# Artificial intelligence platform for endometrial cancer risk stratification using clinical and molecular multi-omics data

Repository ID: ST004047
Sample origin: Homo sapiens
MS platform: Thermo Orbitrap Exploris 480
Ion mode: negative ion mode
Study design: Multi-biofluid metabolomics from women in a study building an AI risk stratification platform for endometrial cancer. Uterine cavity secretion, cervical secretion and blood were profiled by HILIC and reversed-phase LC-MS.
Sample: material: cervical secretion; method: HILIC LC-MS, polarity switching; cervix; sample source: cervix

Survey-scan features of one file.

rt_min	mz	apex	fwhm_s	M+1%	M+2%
0.18	111.031	4.4e5	3	-	-
0.19	87.009	9.1e5	13	-	-
0.21	132.923	7.2e5	15	-	-
0.25	101.934	5.3e5	12	-	-
0.25	134.895	2.5e5	12	-	-
0.26	117.929	3.2e6	9	-	-
0.26	72.009	7.4e5	10	-	-
0.28	112.015	9.9e5	13	-	-
0.29	111.031	4.7e5	10	-	-
0.30	86.025	7.7e5	11	-	-
0.32	126.929	2.9e5	4	-	-
0.33	75.009	1.5e6	12	-	-
0.33	72.009	6.8e5	5	-	-
0.35	183.031	2.1e6	4	-	-
0.35	192.032	2.0e6	3	-	-
0.35	169.016	1.7e6	3	-	-
0.35	165.021	1.4e6	2	-	-
0.35	179.037	6.7e5	3	-	-
0.35	168.031	4.7e5	2	-	-
0.36	135.020	2.7e6	2	-	-
0.36	117.021	2.6e6	3	-	-
0.36	171.031	2.5e6	3	-	-
0.36	167.036	2.1e6	4	-	-
0.36	248.973	1.9e6	2	-	-
0.39	409.278	2.9e6	3	-	-
0.39	323.189	2.8e6	3	-	-
0.41	493.372	3.2e6	3	-	-
0.41	158.912	2.6e6	5	-	-
0.46	158.987	1.8e6	4	-	-
0.47	210.077	3.1e6	3	-	-
0.47	353.128	1.1e6	3	-	-
0.48	242.013	2.2e6	5	-	-
0.48	233.012	2.1e6	3	-	-
0.48	369.158	1.1e6	4	-	-
0.49	645.389	3.2e6	3	-	-
0.49	104.025	3.0e6	3	-	-
0.49	371.190	2.5e6	3	-	-
0.49	85.004	1.8e6	3	-	-
0.49	411.184	1.2e6	3	-	-
0.50	227.921	3.0e6	3	-	-
